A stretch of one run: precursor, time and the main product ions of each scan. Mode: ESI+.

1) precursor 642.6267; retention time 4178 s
strong (>30%): 559.4969 560.6108 625.5659 626.6746
medium (5-30%): 199.1841 200.1753 206.0772 479.4651 481.5724 624.5905

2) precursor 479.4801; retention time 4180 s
strong (>30%): 425.4552
medium (5-30%): 387.3547 426.4748
weak (<5%): 223.2172 389.4192 407.4818 461.3700

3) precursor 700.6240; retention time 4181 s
strong (>30%): 683.6468
medium (5-30%): 682.8234
weak (<5%): 641.6046 684.5777

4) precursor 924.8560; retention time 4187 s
strong (>30%): 621.5416 669.5751
medium (5-30%): 597.5297 598.5947 622.5994 645.5472 646.5461 670.4965
weak (<5%): 599.5306 907.9688

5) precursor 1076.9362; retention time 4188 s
strong (>30%): 630.7485 631.6873 648.6991
medium (5-30%): 264.2615 429.3642 602.6932 620.7599 632.6775 1017.8053 1059.1031

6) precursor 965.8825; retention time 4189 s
strong (>30%): 656.4047 657.5435 878.1256 937.2097 946.9371 948.0028 948.9773
medium (5-30%): 908.9805 920.0179 923.3529

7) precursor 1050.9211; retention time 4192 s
strong (>30%): 650.6368 870.9215 888.9077 992.0320 1033.0616
medium (5-30%): 265.2719 622.7906 886.8418 988.4272 1033.7611

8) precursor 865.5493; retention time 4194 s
strong (>30%): 473.4738 491.5014
medium (5-30%): 340.0342 847.7828 848.5286
weak (<5%): 377.3311 658.5176 791.7457

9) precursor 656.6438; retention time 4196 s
strong (>30%): 241.1945 242.1210 425.4849 452.5221 453.4300 638.8093 639.6648
medium (5-30%): 269.2039 424.5103 439.4923

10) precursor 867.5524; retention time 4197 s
strong (>30%): 473.5484 491.5310 492.5557 782.7655 808.6997 850.2886
medium (5-30%): 493.5785 838.9993 840.0455 848.8966

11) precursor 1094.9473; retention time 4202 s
strong (>30%): 1035.1498 1077.1088
medium (5-30%): 649.5957 650.6268 668.6742 680.5898 952.9835 1032.0970 1059.2925 1060.0677

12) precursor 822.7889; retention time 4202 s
strong (>30%): 95.0859 184.0736 548.4753 549.4855 551.4891 576.4990 656.9222
medium (5-30%): 199.0986 353.0348 751.1113

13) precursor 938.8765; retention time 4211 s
strong (>30%): 95.0854 100.0736 109.1008 123.1169 171.1021 185.1521 199.1678 325.9554 397.4153 507.5121

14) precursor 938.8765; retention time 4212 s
strong (>30%): 631.7014 655.5720 878.5598 920.6748 921.8237
medium (5-30%): 630.7000 654.6263 682.3901 755.5068 908.0305

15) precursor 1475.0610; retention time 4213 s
strong (>30%): 849.5402 850.6349 851.6184 871.4221 872.5975 873.5217 878.5281 898.5175 899.5385 900.4691

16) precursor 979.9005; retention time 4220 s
strong (>30%): 649.5237 650.5702 651.6239 674.6304 675.5198 694.5940 695.6199
medium (5-30%): 673.5447 693.5458 963.1488

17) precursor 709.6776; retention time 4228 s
strong (>30%): 264.2101 341.2745 530.5460 650.4655 664.4811 665.6088 684.9392 691.8859 692.7627
medium (5-30%): 624.3994

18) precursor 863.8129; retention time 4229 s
strong (>30%): 357.4106 467.3794 669.2800 713.7762 719.4147 765.8666 801.6182 818.2889 845.9004 849.9377

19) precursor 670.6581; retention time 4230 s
strong (>30%): 255.1394 256.1712 452.5246 453.5189 467.5361 480.5868 481.5377 652.8689 653.6428
medium (5-30%): 227.2144

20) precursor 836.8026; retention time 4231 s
strong (>30%): 836.8125
weak (<5%): 346.2369 378.4316 556.8577 578.6389 613.6256 657.1882 777.8684 792.8853 828.0597

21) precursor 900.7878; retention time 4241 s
strong (>30%): 578.5714 579.5347 883.7852
medium (5-30%): 577.5914 600.5391 601.5224 626.5389 627.5703 865.7828 883.1029

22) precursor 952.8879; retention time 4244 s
strong (>30%): 649.5219 669.5328 934.8397 935.8090
medium (5-30%): 535.5290 627.5515 630.6469 893.9971 894.9740 933.8308

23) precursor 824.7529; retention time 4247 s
strong (>30%): 525.5743 550.7118 551.4902 552.6608 553.7024 644.8811 662.5725 806.9578
medium (5-30%): 766.2058 807.8892

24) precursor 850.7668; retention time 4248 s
strong (>30%): 550.5339 551.5178 552.5685 553.6305 576.6222 577.6064 579.6296
medium (5-30%): 314.2990 549.4805 833.8380

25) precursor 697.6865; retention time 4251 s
strong (>30%): 311.2405 312.2684 424.4774 599.5103 600.5595 661.7495 679.8071 680.5958 681.6579
medium (5-30%): 436.4787

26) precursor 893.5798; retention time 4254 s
strong (>30%): 519.6010 637.5725 857.2749 864.7600 875.1332 875.8054
medium (5-30%): 369.3436 751.8124 803.5435 835.9653

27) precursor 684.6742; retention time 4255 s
strong (>30%): 221.0838 225.0420 341.0161 355.0684 359.0272 429.0867
medium (5-30%): 149.0447 239.0931 269.2464 270.2499

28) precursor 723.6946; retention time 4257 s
strong (>30%): 364.3040 583.5376 600.5579 626.6689 679.7703 681.5873 706.5652 707.5220
medium (5-30%): 625.5381 682.5535

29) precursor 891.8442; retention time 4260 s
strong (>30%): 565.7590 587.6793 621.5836 635.5771 639.6403 709.0355 831.8540 850.0248 874.1095 875.2289

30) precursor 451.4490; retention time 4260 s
strong (>30%): 397.3815
medium (5-30%): 361.4272 377.3688 379.3665 398.4233 433.3812
weak (<5%): 153.0796 241.2370 393.2828 434.3860

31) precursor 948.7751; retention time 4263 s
strong (>30%): 437.4554 493.3641 507.5927 521.6521 603.5270 627.6969 850.8273 930.2991 931.0248 931.9008

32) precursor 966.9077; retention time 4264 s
strong (>30%): 966.9038
medium (5-30%): 507.4738 709.5972 710.5111 906.8361 948.9344 949.7571
weak (<5%): 497.4863 721.7012 947.9565

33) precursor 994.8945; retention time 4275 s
strong (>30%): 451.4434 553.5393 581.5404 777.7465 791.6196 805.7748 819.9214 833.7830 931.9858 977.1953

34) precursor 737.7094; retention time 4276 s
strong (>30%): 184.0728 185.0764
medium (5-30%): 186.0772
weak (<5%): 95.0855 109.1007 187.0808 307.0222 430.4607 454.2119 626.0277

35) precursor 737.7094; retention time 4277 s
strong (>30%): 292.2341 597.5831 640.7319 719.6042 720.7173
medium (5-30%): 582.8226 600.6332 678.2919 680.6583 681.9325

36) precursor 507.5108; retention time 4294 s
strong (>30%): 453.4985 507.5164
medium (5-30%): 433.4722 435.5246
weak (<5%): 417.4718

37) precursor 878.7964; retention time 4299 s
strong (>30%): 577.5709 578.5811 579.5704 604.6846 605.6052 861.8955
medium (5-30%): 576.5435 580.6052 581.5514 603.5936

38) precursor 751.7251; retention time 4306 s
strong (>30%): 364.3138 389.2944 392.2588 535.4991 709.7217 734.7290
medium (5-30%): 361.3634 457.4905 514.7454 554.3220

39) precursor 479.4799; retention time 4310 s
strong (>30%): 425.4584
medium (5-30%): 405.4102
weak (<5%): 387.4302 389.4410 407.4196 426.5117

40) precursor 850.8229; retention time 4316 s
strong (>30%): 551.6382 577.5837
medium (5-30%): 493.5219 549.6082 709.6935 715.6177 763.5072 791.1041 833.1104 834.0134

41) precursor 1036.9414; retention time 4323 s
strong (>30%): 423.3681 451.4308 623.5818 637.5714 651.6007 777.7759 847.8618 861.8596 875.8898 1019.0930

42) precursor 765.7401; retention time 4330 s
strong (>30%): 624.5415 747.5049
medium (5-30%): 184.0471 481.3126 623.6034 667.7090 691.2875 705.5507 707.6860 748.5187

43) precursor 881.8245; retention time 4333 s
strong (>30%): 578.6090 579.5945 580.5717 581.5878 582.5941 607.5933 608.5582 864.8475
medium (5-30%): 553.5221 606.5848

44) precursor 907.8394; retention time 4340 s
strong (>30%): 604.5938 605.7163 607.3546 608.4421 622.8005 634.4985 656.3281 799.8346 889.8423 890.9415

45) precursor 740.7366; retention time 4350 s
strong (>30%): 298.2256 325.3029 326.2946 354.3237 424.3909 452.4379 453.5263 480.5047 481.4626 599.5969

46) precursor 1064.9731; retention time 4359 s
strong (>30%): 1047.0848
medium (5-30%): 423.6615 479.3567 721.5375 928.7812 954.2327 977.4795 1004.9598 1006.3835 1048.2477

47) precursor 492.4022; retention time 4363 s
strong (>30%): 447.4033 474.3233
medium (5-30%): 418.3686 432.2627 435.4738 446.5351 456.4280 457.3001 464.4008 475.2681

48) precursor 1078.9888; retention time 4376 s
strong (>30%): 1020.8785 1035.0988 1061.1677
medium (5-30%): 535.5200 711.6074 840.1233 961.0507 1033.1621 1047.3903 1060.2290

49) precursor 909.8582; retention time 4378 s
strong (>30%): 95.0856 109.1008 579.5286 581.5373 607.5505 608.5579 609.5704 634.5826 636.5876 837.6083

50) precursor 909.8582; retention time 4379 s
strong (>30%): 579.4716 607.5741 608.6714 891.9137 892.8982
medium (5-30%): 580.6766 581.7362 635.8041 636.6982 649.5878

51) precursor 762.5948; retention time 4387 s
strong (>30%): 183.9965
medium (5-30%): 184.9574 745.6923
weak (<5%): 186.0399 577.7036 621.6869 663.5240 743.9365 744.6788

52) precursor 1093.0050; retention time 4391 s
strong (>30%): 1075.2402
medium (5-30%): 520.2646 807.8795 898.8707 903.9677 923.1448 1037.9862 1048.3976 1058.4689 1060.2432

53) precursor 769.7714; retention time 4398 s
strong (>30%): 628.6089
medium (5-30%): 627.5560 709.5320 751.7711 752.7701
weak (<5%): 468.4518 697.9066 707.8898 741.8918 750.9844

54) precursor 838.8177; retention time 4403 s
strong (>30%): 184.0728
medium (5-30%): 260.9752 322.3221 522.3315
weak (<5%): 92.9706 92.9741 337.8500

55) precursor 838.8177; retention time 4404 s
strong (>30%): 658.8380 740.7535 752.5626 779.7250 791.5632 795.7665 820.9392 821.9930
medium (5-30%): 593.8682 809.1230

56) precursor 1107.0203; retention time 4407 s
strong (>30%): 908.5460 913.1445 1083.4895 1089.2834
medium (5-30%): 875.6688 1048.2505 1050.7596 1053.1606 1062.0688 1076.0859

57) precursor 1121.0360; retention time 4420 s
strong (>30%): 327.2900 764.0300 909.1299 986.8833 1061.0934 1074.9812 1087.1874 1101.1571 1103.3081
medium (5-30%): 270.9871

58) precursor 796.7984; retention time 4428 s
strong (>30%): 353.3914 354.3628 481.5418 616.6700 655.6815
medium (5-30%): 452.4067 551.5527 634.6562 778.6816 779.6542

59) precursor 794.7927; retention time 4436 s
strong (>30%): 325.3910 340.3530 353.2942 480.5052 508.6624 535.6339 536.6055 615.6698 654.5065
medium (5-30%): 778.4838

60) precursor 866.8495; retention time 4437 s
strong (>30%): 683.1620 684.2633 782.7876 807.6957 849.0085
medium (5-30%): 498.2111 681.6853 783.4131 847.4071 849.9854

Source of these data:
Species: Mus musculus
Mass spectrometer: LTQ Orbitrap Velos
Study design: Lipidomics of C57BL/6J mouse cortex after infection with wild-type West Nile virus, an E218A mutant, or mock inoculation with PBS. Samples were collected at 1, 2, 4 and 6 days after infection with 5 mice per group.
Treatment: West Nile virus E218A mutant
Method: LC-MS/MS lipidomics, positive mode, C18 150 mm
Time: 6 days
Strain: C57BL/6J
Material: brain cortex
Extract: MPLEx chloroform/methanol, lipid phase
Data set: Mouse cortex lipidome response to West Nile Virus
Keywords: omics, lipidomics, WNV
Repository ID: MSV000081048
